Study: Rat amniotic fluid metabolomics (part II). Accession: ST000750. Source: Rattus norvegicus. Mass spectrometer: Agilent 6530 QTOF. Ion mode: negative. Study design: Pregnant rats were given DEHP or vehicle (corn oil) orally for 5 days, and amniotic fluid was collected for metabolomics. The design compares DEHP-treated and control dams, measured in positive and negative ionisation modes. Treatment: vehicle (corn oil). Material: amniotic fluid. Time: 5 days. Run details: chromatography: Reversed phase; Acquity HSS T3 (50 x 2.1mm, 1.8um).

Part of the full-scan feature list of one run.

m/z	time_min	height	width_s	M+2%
387.018	1.04	4.2e3	3	-
285.023	1.04	2.5e3	5	-
341.038	1.04	1.7e3	6	-
398.053	1.04	1.5e3	3	-
266.933	1.04	1.4e3	4	-
241.033	1.04	1.0e3	9	-
503.073	1.04	1.0e3	4	-
116.071	1.05	5.2e3	36	-
166.015	1.05	3.6e3	5	-
292.959	1.05	3.5e3	4	-
246.061	1.05	1.7e3	3	-
165.038	1.05	1.6e3	15	-
194.989	1.05	1.6e3	6	-
331.027	1.05	4.4e3	4	-
161.044	1.05	1.8e3	4	-
353.011	1.05	1.4e3	3	-
369.004	1.05	1.2e3	3	-
124.007	1.05	1.1e3	21	-
223.074	1.05	1.0e3	4	-
175.018	1.06	4.0e3	4	-
258.951	1.06	3.5e3	5	-
342.055	1.06	3.4e3	5	-
99.009	1.06	2.4e3	4	-
213.889	1.06	1.1e3	11	-
185.007	1.07	3.8e3	4	-
176.975	1.07	3.5e3	3	-
361.089	1.07	2.5e3	2	-
196.958	1.07	1.6e3	3	-
217.032	1.08	3.4e3	8	-
280.932	1.08	1.4e3	4	-
378.032	1.08	1.2e3	2	-
356.923	1.08	1.1e3	4	-
209.065	1.09	1.7e3	23	-
142.050	1.09	1.5e3	7	-
225.060	1.10	2.4e3	17	-
131.041	1.10	1.2e3	2	-
197.806	1.10	1.1e3	7	-
388.097	1.10	9.7e2	8	-
162.838	1.10	1.3e3	11	-
298.073	1.10	1.3e3	3	-
360.063	1.11	1.9e3	11	-
160.841	1.11	1.7e3	9	-
230.960	1.12	1.3e3	4	-
210.968	1.12	1.2e3	6	-
443.081	1.12	1.1e3	4	-
118.048	1.13	1.2e3	3	-
276.959	1.13	9.7e2	12	-
205.035	1.14	1.8e3	6	-
316.038	1.14	1.4e3	6	-
218.981	1.14	1.2e3	7	-
226.995	1.14	9.7e2	10	-
306.012	1.15	1.8e3	9	-
249.057	1.15	1.5e3	5	-
132.867	1.15	1.4e3	16	-
307.938	1.15	1.3e3	5	-
207.053	1.15	1.1e3	5	-
248.982	1.15	2.2e3	3	-
298.078	1.15	1.1e3	10	-
305.942	1.16	2.5e3	7	-
359.985	1.16	1.5e3	4	-
367.934	1.16	1.3e3	4	-
196.023	1.17	4.9e3	5	-
164.012	1.17	3.9e3	5	-
187.992	1.17	3.1e3	5	-
218.060	1.17	2.3e3	2	-
482.111	1.17	1.1e3	4	-
290.877	1.17	1.0e3	3	-
308.097	1.18	3.1e3	6	-
389.051	1.18	2.5e3	5	-
167.031	1.18	1.8e3	4	-
399.080	1.18	1.5e3	6	-
309.104	1.18	1.3e3	5	-
399.004	1.18	1.2e3	4	-
391.054	1.18	1.1e3	4	-
331.092	1.19	5.3e3	5	-
451.040	1.19	2.9e3	6	23
393.069	1.19	1.5e3	8	-
534.149	1.19	1.0e3	5	-
186.998	1.20	1.3e3	4	-
302.027	1.20	1.1e3	7	-
293.070	1.21	3.0e3	9	-
412.030	1.21	1.5e3	7	-
249.998	1.21	1.4e3	4	-
295.064	1.21	9.7e2	4	-
239.026	1.22	1.9e3	5	-
360.066	1.22	1.8e3	5	-
441.948	1.22	1.5e3	17	-
395.093	1.22	1.1e3	6	-
88.041	1.23	2.2e3	4	-
174.014	1.23	1.9e3	6	-
374.115	1.23	1.5e3	3	-
221.009	1.23	1.4e3	8	-
316.041	1.24	2.4e3	14	-
419.966	1.24	2.1e3	14	-
379.957	1.24	2.0e3	16	49
297.981	1.24	1.3e3	8	-
457.916	1.24	1.2e3	12	-
395.981	1.24	9.8e2	5	-
404.130	1.25	3.7e3	4	-
155.014	1.25	3.7e3	7	-
161.048	1.25	3.0e3	5	-
174.076	1.25	1.6e3	7	-
301.019	1.25	2.5e3	9	-
359.972	1.25	1.5e3	6	-
435.932	1.25	1.2e3	7	-
505.067	1.25	1.1e3	9	-
367.998	1.25	1.1e3	17	-
357.975	1.26	3.2e3	21	-
217.040	1.26	3.0e3	3	-
463.122	1.26	1.6e3	3	-
463.931	1.26	1.3e3	11	-
526.059	1.26	1.2e3	7	-
499.042	1.26	1.1e3	9	-
218.043	1.27	5.2e3	6	-
435.065	1.27	2.4e3	6	47
242.063	1.27	2.1e3	6	-
495.133	1.27	1.8e3	10	-
321.998	1.27	1.7e3	10	-
159.029	1.27	1.4e3	13	-
324.995	1.27	1.2e3	7	-
154.060	1.27	1.2e3	11	-
580.161	1.28	4.7e3	4	-
405.107	1.28	4.2e3	6	-
360.127	1.28	4.1e3	7	-
448.155	1.28	3.5e3	5	-
519.040	1.28	3.3e3	7	14
399.094	1.28	2.2e3	7	-
205.085	1.28	2.1e3	4	-
783.216	1.28	2.0e3	4	-
295.984	1.28	1.9e3	21	-
644.136	1.28	1.8e3	6	44
133.013	1.28	1.8e3	6	-
165.032	1.28	1.8e3	5	-
302.030	1.28	1.7e3	4	-
388.154	1.28	1.6e3	5	-
451.102	1.28	1.6e3	8	-
789.234	1.28	1.6e3	4	-
728.108	1.28	1.4e3	5	-
489.120	1.28	1.3e3	5	-
397.978	1.28	1.3e3	8	-
277.066	1.28	1.3e3	10	-
394.977	1.28	1.1e3	4	-
226.068	1.28	1.0e3	7	-
145.013	1.28	1.0e3	14	-
512.023	1.28	1.0e3	7	-
362.140	1.29	5.4e3	3	-
525.052	1.29	4.2e3	7	-
445.093	1.29	3.0e3	5	-
175.022	1.29	3.0e3	7	-
408.138	1.29	2.9e3	4	-
310.023	1.29	2.6e3	9	-
497.058	1.29	2.2e3	6	-
638.119	1.29	2.1e3	5	44
278.072	1.29	2.0e3	5	-
722.092	1.29	1.7e3	5	-
361.986	1.29	1.6e3	13	-
596.133	1.29	1.5e3	5	-
648.148	1.29	1.3e3	4	-
181.187	1.29	1.1e3	3	-
483.064	1.29	9.8e2	7	-
320.073	1.30	5.8e3	3	-
342.054	1.30	3.5e3	3	-
421.170	1.30	2.0e3	5	-
185.007	1.30	1.9e3	5	-
379.099	1.30	4.3e3	9	-
236.967	1.30	3.6e3	4	-
174.974	1.30	3.5e3	3	-
99.007	1.30	1.6e3	5	-
446.113	1.30	9.9e2	4	-
229.034	1.31	1.8e3	4	-
236.056	1.31	1.8e3	7	-
201.047	1.31	1.5e3	3	-
176.973	1.31	9.7e2	4	-
286.104	1.32	1.2e3	5	-
395.113	1.32	1.1e3	2	-
306.012	1.33	1.5e3	4	-
311.049	1.34	2.5e3	4	-
244.110	1.34	2.5e3	7	-
434.140	1.34	1.3e3	3	-
242.112	1.35	5.6e3	3	-
154.918	1.35	5.5e3	37	-
405.115	1.35	4.8e3	3	-
391.134	1.35	3.1e3	3	-
101.024	1.35	2.0e3	39	-
357.054	1.35	1.8e3	5	-
218.995	1.35	1.3e3	9	-
252.143	1.35	1.1e3	4	-
156.915	1.35	2.5e3	22	-
406.112	1.35	1.4e3	3	-
131.041	1.36	1.0e3	7	-
194.927	1.37	3.8e3	20	-
347.108	1.37	2.2e3	8	-
301.102	1.37	1.0e3	4	-
99.046	1.37	9.8e2	5	-
216.908	1.38	5.7e3	31	-
342.043	1.38	3.3e3	5	-
418.031	1.38	1.5e3	5	-
232.996	1.38	1.2e3	6	-
222.988	1.39	5.1e3	5	16
160.998	1.39	5.1e3	5	-
147.028	1.39	4.9e3	5	-
302.052	1.39	4.1e3	7	-
318.093	1.39	2.4e3	4	-
418.137	1.39	1.6e3	4	-
199.032	1.39	1.4e3	4	-
229.068	1.40	3.3e3	3	-
238.891	1.40	1.4e3	27	-
269.084	1.40	1.2e3	5	-
176.900	1.40	1.1e3	13	-
130.957	1.40	1.0e3	8	-
172.052	1.40	1.0e3	3	-
144.030	1.40	3.2e3	5	-
205.088	1.40	2.4e3	5	-
331.114	1.40	2.2e3	3	-
238.048	1.41	2.3e3	5	-
274.868	1.41	1.1e3	9	-
201.057	1.42	2.9e3	4	-
290.079	1.42	1.7e3	12	-
148.047	1.42	1.3e3	10	-
300.066	1.42	1.1e3	3	-
164.835	1.43	2.5e3	15	-
295.054	1.43	2.2e3	4	-
142.050	1.43	2.2e3	4	-
202.072	1.43	1.3e3	12	-
260.874	1.43	9.8e2	13	-
247.040	1.44	4.4e3	5	-
312.007	1.44	2.2e3	17	-
285.070	1.44	2.1e3	5	-
167.032	1.44	1.9e3	5	-
197.807	1.44	1.4e3	8	-
317.027	1.44	1.3e3	7	-
363.107	1.44	1.3e3	18	-
341.117	1.44	1.1e3	6	-
270.075	1.45	4.2e3	4	-
176.092	1.45	2.0e3	10	-
276.016	1.45	1.5e3	3	-
92.928	1.45	1.4e3	15	-
207.051	1.45	1.4e3	51	-
195.811	1.45	1.3e3	10	-
397.096	1.45	1.1e3	4	-
335.100	1.45	1.1e3	5	-
85.030	1.45	4.0e3	4	-
292.928	1.45	2.7e3	9	-
254.951	1.45	2.7e3	10	-
360.098	1.45	1.8e3	5	-
404.104	1.45	1.7e3	10	-
131.047	1.45	1.5e3	4	-
170.872	1.45	1.1e3	12	-
294.923	1.45	9.9e2	9	-
383.111	1.46	3.0e3	6	-
290.931	1.46	3.0e3	9	-
377.150	1.46	2.5e3	13	-
166.060	1.46	1.7e3	10	-
338.181	1.47	5.1e3	7	-
245.062	1.47	3.9e3	10	-
256.955	1.47	2.3e3	11	-
318.019	1.47	2.1e3	14	-
88.041	1.47	1.7e3	5	-
259.953	1.47	1.3e3	10	-
154.061	1.47	1.2e3	11	-
190.043	1.48	3.0e3	8	-
292.072	1.48	2.5e3	8	-
452.211	1.48	1.8e3	9	49
362.109	1.48	1.1e3	8	-
360.159	1.48	1.0e3	4	-
303.053	1.49	5.0e3	7	-
73.030	1.49	2.4e3	4	-
197.030	1.49	1.1e3	5	-
200.068	1.49	1.1e3	13	-
256.025	1.50	2.0e3	7	-
324.099	1.50	1.4e3	9	-
213.006	1.50	1.1e3	5	-
258.139	1.50	9.9e2	6	-
239.015	1.50	9.8e2	7	-
311.144	1.50	1.3e3	4	-
116.928	1.50	1.3e3	20	-
252.026	1.50	9.9e2	15	-
199.076	1.51	3.1e3	12	-
174.077	1.51	3.1e3	4	-
267.988	1.51	1.8e3	7	-
192.056	1.51	1.3e3	7	-
310.149	1.52	4.9e3	11	-
225.060	1.52	3.5e3	14	-
436.241	1.52	2.8e3	10	-
352.074	1.52	2.1e3	8	-
403.111	1.52	1.9e3	11	-
482.165	1.52	1.9e3	8	-
162.043	1.52	1.8e3	9	-
334.049	1.52	1.4e3	15	-
547.536	1.52	1.3e3	5	-
261.043	1.52	1.2e3	3	-
362.105	1.52	1.1e3	4	-
397.098	1.52	1.1e3	8	-
351.148	1.53	5.6e3	10	-
350.072	1.53	4.8e3	9	-
361.107	1.53	4.4e3	11	-
445.188	1.53	3.9e3	11	-
446.193	1.53	2.2e3	10	-
256.030	1.53	1.8e3	7	-
246.062	1.53	1.8e3	4	-
267.985	1.53	1.6e3	8	-
306.078	1.53	1.3e3	10	-
308.086	1.53	1.2e3	8	-
118.050	1.53	1.2e3	17	-
419.078	1.53	1.2e3	3	-
333.988	1.53	1.2e3	19	-
197.806	1.53	9.9e2	4	-
265.988	1.54	4.3e3	11	-
132.092	1.54	2.7e3	10	-
483.162	1.54	2.4e3	9	-
298.070	1.54	2.1e3	15	-
328.032	1.54	1.7e3	10	-
276.018	1.54	1.7e3	10	-
220.992	1.54	1.6e3	8	-
487.197	1.54	1.6e3	8	-
489.197	1.54	1.0e3	8	-
351.078	1.55	5.7e3	10	-
402.110	1.55	2.6e3	11	-
353.076	1.55	2.6e3	10	-
413.120	1.55	2.5e3	11	-
261.181	1.55	2.2e3	9	-
430.223	1.55	2.1e3	10	-
219.075	1.55	1.4e3	4	-
412.061	1.55	1.3e3	14	-
498.211	1.55	1.3e3	10	-
248.055	1.55	1.3e3	5	-
206.086	1.55	9.7e2	2	-
200.064	1.55	9.7e2	4	-
242.061	1.55	2.8e3	3	-
242.098	1.55	2.2e3	6	-
165.036	1.55	1.9e3	11	-
574.287	1.55	1.7e3	6	-
159.029	1.55	1.6e3	4	-
352.150	1.55	1.1e3	10	-
388.089	1.56	1.3e3	5	-
183.040	1.56	1.2e3	5	-
406.104	1.56	1.2e3	13	-
247.040	1.57	4.2e3	4	-
432.163	1.57	1.2e3	5	-
281.036	1.57	1.0e3	4	-
389.186	1.58	4.4e3	8	-
256.114	1.58	4.4e3	15	-
201.059	1.58	3.1e3	8	-
149.041	1.58	2.7e3	5	-
111.018	1.58	2.3e3	24	-
148.057	1.58	1.6e3	5	-
214.074	1.58	1.6e3	8	-
160.998	1.59	4.0e3	5	-
149.043	1.59	3.2e3	9	-
313.096	1.59	2.5e3	6	-
232.999	1.59	1.8e3	4	-
418.139	1.59	1.3e3	7	-
265.186	1.59	1.2e3	16	-
315.082	1.59	1.2e3	6	-
307.989	1.59	1.1e3	4	-
324.101	1.60	1.4e3	4	-
162.996	1.60	1.3e3	5	-
329.089	1.60	1.2e3	7	-
341.060	1.60	1.2e3	17	-
128.053	1.64	2.4e3	9	-
238.890	1.64	1.4e3	5	-
160.061	1.65	1.7e3	5	-
219.079	1.65	1.4e3	8	-
197.044	1.65	1.8e3	6	-
230.957	1.65	1.0e3	4	-
325.035	1.66	2.9e3	7	-
142.051	1.66	2.8e3	4	-
218.985	1.66	1.9e3	5	-
187.028	1.66	1.2e3	5	-
332.115	1.67	1.0e3	5	-
186.929	1.68	2.3e3	46	-
208.972	1.69	4.0e3	27	-
201.040	1.70	1.7e3	7	-
218.983	1.72	1.9e3	5	-
209.062	1.73	1.0e3	10	-
283.102	1.74	1.3e3	4	-
312.095	1.75	4.1e3	7	-
356.121	1.75	3.9e3	6	-
215.043	1.75	4.1e3	4	-
222.988	1.75	4.1e3	6	-
229.068	1.75	1.6e3	5	-
412.147	1.75	1.6e3	5	-
371.134	1.75	1.3e3	4	-
227.904	1.75	9.9e2	5	-
232.999	1.76	1.4e3	5	-
219.076	1.76	1.3e3	4	-
87.009	1.76	1.2e3	7	-
427.139	1.77	1.5e3	3	-
199.024	1.78	1.7e3	8	-
203.008	1.79	1.3e3	9	-
303.051	1.80	4.0e3	3	-
335.061	1.80	1.7e3	6	-
218.986	1.80	1.7e3	6	-
365.042	1.80	1.2e3	7	-
340.104	1.81	1.3e3	6	-
387.022	1.81	1.1e3	6	-
428.128	1.81	1.1e3	3	-
305.054	1.82	1.9e3	12	-
197.052	1.82	1.2e3	7	-
287.914	1.83	2.2e3	6	-
